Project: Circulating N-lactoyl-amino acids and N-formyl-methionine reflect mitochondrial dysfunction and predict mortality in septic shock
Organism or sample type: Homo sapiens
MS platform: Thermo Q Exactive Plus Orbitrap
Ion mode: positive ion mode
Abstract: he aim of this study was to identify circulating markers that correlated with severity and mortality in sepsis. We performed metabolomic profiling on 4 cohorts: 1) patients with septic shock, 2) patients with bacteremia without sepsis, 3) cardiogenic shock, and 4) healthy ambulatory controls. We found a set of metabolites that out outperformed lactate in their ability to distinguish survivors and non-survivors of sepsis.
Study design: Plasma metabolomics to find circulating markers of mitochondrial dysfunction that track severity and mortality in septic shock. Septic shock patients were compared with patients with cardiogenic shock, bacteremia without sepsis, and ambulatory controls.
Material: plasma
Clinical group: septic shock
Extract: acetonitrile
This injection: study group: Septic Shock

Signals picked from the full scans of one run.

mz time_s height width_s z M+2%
162.125 493 6.5e4 12 - -
179.629 493 6.1e4 6 - -
99.092 494 5.4e5 10 - -
207.051 494 2.0e5 15 - -
130.089 494 2.0e5 6 - -
147.106 494 2.0e5 10 - -
147.118 494 1.6e5 15 - -
136.062 494 1.0e5 523 - -
130.092 494 9.1e4 6 - -
175.112 495 5.2e5 19 - -
179.128 495 4.6e5 9 2 -
114.066 495 4.0e5 19 - -
357.249 495 3.6e5 10 1 -
185.069 495 2.5e5 14 - -
260.197 495 2.4e5 9 1 -
147.107 495 1.7e5 15 - -
514.096 495 1.2e5 28 1 -
98.060 495 1.0e5 93 - -
231.069 495 8.7e4 21 - -
536.078 495 7.5e4 23 - -
430.994 495 6.1e4 11 - -
80.049 496 4.8e5 249 - -
492.114 496 1.1e5 24 - -
97.076 496 9.5e4 51 - -
130.081 496 8.3e4 10 - -
144.102 498 2.7e5 11 - -
175.113 501 1.7e5 10 - -
114.066 504 3.7e5 237 1 -
126.091 504 6.6e4 20 - -
163.108 504 6.1e4 35 - -
185.128 504 6.1e4 12 - -
175.144 508 8.4e5 4 - -
158.922 509 8.5e4 302 - -
186.912 513 7.6e4 51 - -
122.081 514 8.4e5 109 - -
128.953 514 6.9e5 50 - -
130.123 514 5.9e4 13 - -
110.071 525 2.8e5 159 - -
298.187 529 4.1e5 14 1 -
122.081 532 9.5e5 105 - -
147.076 532 5.4e5 64 - -
130.050 532 4.5e5 48 - -
119.090 534 7.4e4 477 - -
156.077 540 1.1e6 70 - -
159.149 540 7.4e5 30 1 -
147.076 540 5.9e5 10 - -
368.994 545 8.6e4 61 1 -
365.996 547 5.8e4 59 - -
130.050 552 4.6e5 88 - -
302.019 552 1.3e5 65 - -
405.947 552 1.1e5 74 - -
235.092 553 8.5e5 85 1 -
367.991 553 7.9e5 71 - -
389.973 553 3.8e5 76 - -
331.054 553 2.9e5 72 - -
344.014 553 1.7e5 65 - -
465.968 553 1.7e5 74 1 -
443.986 553 1.3e5 72 - -
383.965 553 1.2e5 61 - -
324.001 553 8.0e4 70 - -
487.950 554 1.2e5 78 - -
315.065 563 6.0e4 67 - -
147.113 566 8.5e5 5 - -
147.113 574 7.6e5 10 - -
99.067 578 6.8e4 376 - -
147.113 585 6.9e5 8 - -
142.948 587 6.4e5 13 - -
75.055 588 3.9e5 127 - -
142.948 598 6.6e5 9 - -
128.953 604 6.1e5 67 - -
142.948 605 6.6e5 5 - -
156.077 610 6.9e5 17 - -
242.907 615 7.2e4 200 - -
128.953 618 6.6e5 13 - -
142.948 618 6.5e5 17 - -
142.948 628 6.9e5 8 - -
88.076 628 6.8e5 8 - -
156.077 628 6.7e5 8 - -
75.055 628 3.9e5 59 - -
175.119 631 7.0e5 8 - -
133.097 631 4.6e5 87 - -
128.953 636 6.5e5 37 - -
122.081 638 8.7e5 21 - -
88.076 638 6.9e5 29 - -
142.948 638 6.5e5 12 - -
147.113 647 4.8e5 18 - -
156.077 648 5.6e5 5 - -
142.948 664 6.8e5 25 - -
128.953 664 6.2e5 80 - -
156.077 665 5.2e5 18 - -
122.081 672 8.3e5 20 - -
88.076 672 7.1e5 22 - -
156.077 672 4.8e5 9 - -
220.925 672 2.6e5 238 - -
156.077 681 4.8e5 13 - -
122.081 692 7.9e5 29 - -
156.077 698 4.2e5 29 - -
300.892 699 7.7e4 198 - -
75.055 710 3.9e5 92 1 -
122.081 719 7.4e5 60 - -
142.948 719 5.8e5 7 - -
142.948 724 5.4e5 9 - -
156.077 724 3.7e5 134 - -
188.176 731 9.5e4 55 1 -
88.076 734 7.4e5 74 - -
214.032 748 1.1e5 267 - -
142.948 763 4.1e5 49 - -
215.016 763 2.8e5 133 1 -
88.076 764 7.6e5 30 - -
368.999 764 7.9e4 137 - -
347.017 765 2.0e5 129 1 -
203.053 784 9.5e4 98 - -
135.080 785 1.9e5 131 - -
108.044 797 6.6e4 148 - -
219.047 799 1.1e5 176 - -
74.060 801 2.3e5 257 - -
118.050 802 1.5e5 127 - -
100.039 802 1.1e5 175 - -
198.943 803 1.6e5 125 - -
126.055 803 9.2e4 173 - -
214.089 806 2.6e5 108 - -
176.961 806 1.8e5 125 - -
290.905 806 7.7e4 73 - -
88.076 807 7.8e5 26 - -
168.998 811 5.8e4 62 - -
88.076 820 8.0e5 17 - -
155.974 820 6.3e5 55 1 -
173.985 820 2.0e5 55 - -
122.081 822 9.2e5 52 - -
124.039 822 1.3e5 249 - -
144.066 826 6.2e4 173 - -
104.071 832 3.0e5 502 - -
197.001 835 1.9e5 60 - -
89.035 835 8.7e4 449 - -
224.965 835 8.1e4 72 - -
88.039 835 7.1e4 110 - -
161.024 836 2.0e5 67 - -
208.991 844 7.8e5 73 - -
263.056 844 1.3e5 126 - -
131.118 844 1.2e5 201 - -
274.932 844 1.0e5 79 - -
240.000 844 8.6e4 80 1 -
174.972 844 7.6e4 64 - -
209.990 844 7.4e4 75 - -
239.001 845 9.8e5 80 - -
84.044 845 5.4e5 165 - -
254.975 845 2.6e5 72 - -
88.058 845 2.1e5 122 - -
114.066 845 1.9e5 42 - -
199.009 845 9.3e4 62 - -
180.087 845 6.3e4 117 - -
119.086 846 1.7e5 143 - -
122.060 846 1.6e5 114 1 -
313.983 846 1.4e5 27 1 12
136.076 846 1.1e5 164 - -
195.088 846 7.8e4 185 - -
263.038 846 5.8e4 98 - -
318.939 848 1.6e5 27 - -
295.190 848 1.2e5 7 - -
430.161 848 1.0e5 127 - -
240.998 848 7.1e4 76 - -
259.061 848 6.9e4 92 - -
317.172 848 6.4e4 9 - -
231.066 849 2.3e5 63 1 -
191.073 849 1.7e5 58 1 -
189.058 849 1.5e5 59 1 -
165.021 849 8.5e4 62 - -
261.076 849 6.6e4 122 - -
229.050 850 3.1e5 62 1 -
243.134 850 8.2e4 85 - -
194.118 852 3.5e5 14 1 -
134.118 852 1.0e5 29 - -
155.070 852 7.8e4 85 - -
172.097 852 7.0e4 88 - -
172.133 854 1.2e5 9 - -
288.004 854 6.6e4 43 - -
109.101 854 6.5e4 21 - -
185.081 854 6.5e4 12 - -
122.081 856 1.1e6 43 - -
217.107 856 1.0e5 14 - -
137.071 856 6.3e4 29 - -
276.196 857 9.3e5 8 1 -
120.056 857 1.9e5 18 - -
122.071 857 1.6e5 13 - -
339.264 857 1.4e5 8 1 -
327.008 857 1.1e5 9 - -
316.188 857 1.0e5 9 - -
200.165 857 6.3e4 8 - -
329.005 858 9.8e4 10 - -
214.180 858 8.1e4 8 - -
228.196 860 1.9e5 8 1 -
415.211 860 9.6e4 9 1 -
174.077 860 6.8e4 13 - -
432.238 860 6.0e4 9 1 -
149.023 861 3.8e5 14 1 -
279.159 861 1.5e5 10 1 -
288.253 861 8.6e4 10 - -
290.269 862 5.9e5 8 1 -
313.143 862 3.1e5 13 1 -
91.054 862 1.7e5 31 - -
205.086 862 1.2e5 12 - -
134.071 862 1.0e5 16 - -
262.238 862 8.6e4 9 - -
256.263 862 8.3e4 9 - -
358.201 862 5.9e4 9 - -
282.279 864 6.1e4 9 1 -
125.107 866 1.1e5 9 - -
758.569 866 8.3e4 8 1 -
782.569 866 6.1e4 8 1 -
128.107 867 9.6e4 205 - -
144.927 867 9.4e4 33 - -
188.176 867 7.8e4 46 - -
281.048 869 1.5e5 105 - -
142.123 869 1.1e5 18 - -
258.279 869 8.8e4 9 - -
122.096 870 6.8e5 8 1 -
331.045 871 2.0e5 46 1 -
353.027 873 8.3e4 34 - -
274.274 873 8.2e4 8 - -
246.243 874 1.8e5 7 1 -
339.038 878 1.2e5 44 - -
139.123 878 7.5e4 8 - -
304.300 882 1.6e5 9 1 -
346.310 882 7.9e4 8 - -
88.076 883 9.8e5 54 - -
348.326 883 8.3e4 8 1 -
122.081 884 9.8e5 14 - -
230.248 884 3.0e5 7 1 -
202.217 888 1.2e5 8 - -
391.960 888 9.1e4 26 1 -
396.916 888 8.3e4 47 - -
122.081 890 1.1e6 16 - -
317.056 890 3.1e5 44 - -
337.142 890 2.0e5 136 - -
315.067 890 1.0e5 39 1 15
224.095 890 1.0e5 47 - -
289.071 890 9.1e4 84 - -
386.124 895 9.2e4 68 - -
144.982 896 1.9e5 76 - -
191.154 896 1.4e5 16 1 -
322.910 896 7.6e4 69 1 -
266.106 896 7.4e4 73 - -
364.142 896 7.2e4 83 - -
275.094 896 6.3e4 77 - -
360.985 896 6.1e4 63 - -
359.124 897 2.3e5 67 1 -
165.139 897 8.1e4 10 - -
288.087 899 7.2e4 54 - -
146.980 900 8.6e4 50 - -
177.139 901 1.8e5 10 1 -
130.159 903 8.2e5 7 - -
137.107 903 2.5e5 13 1 -
120.081 903 2.3e5 13 1 -
118.123 904 5.2e5 413 - -
100.112 904 4.2e5 22 - -
74.096 909 4.7e5 430 - -
118.123 912 5.1e5 13 - -
114.091 919 5.0e5 426 - -
700.627 919 6.9e4 20 - -
876.800 919 6.7e4 16 1 23
104.107 924 6.0e4 22 - -
107.967 924 5.9e4 29 - -
118.123 925 5.2e5 7 1 -
100.112 925 4.5e5 21 1 -
758.569 925 2.6e5 16 - -
782.569 925 2.0e5 15 1 -
760.584 925 1.0e5 17 1 15
786.600 925 9.2e4 17 1 -
810.600 925 8.8e4 16 1 21
806.569 925 7.4e4 15 - -
80.948 925 6.3e4 39 - -
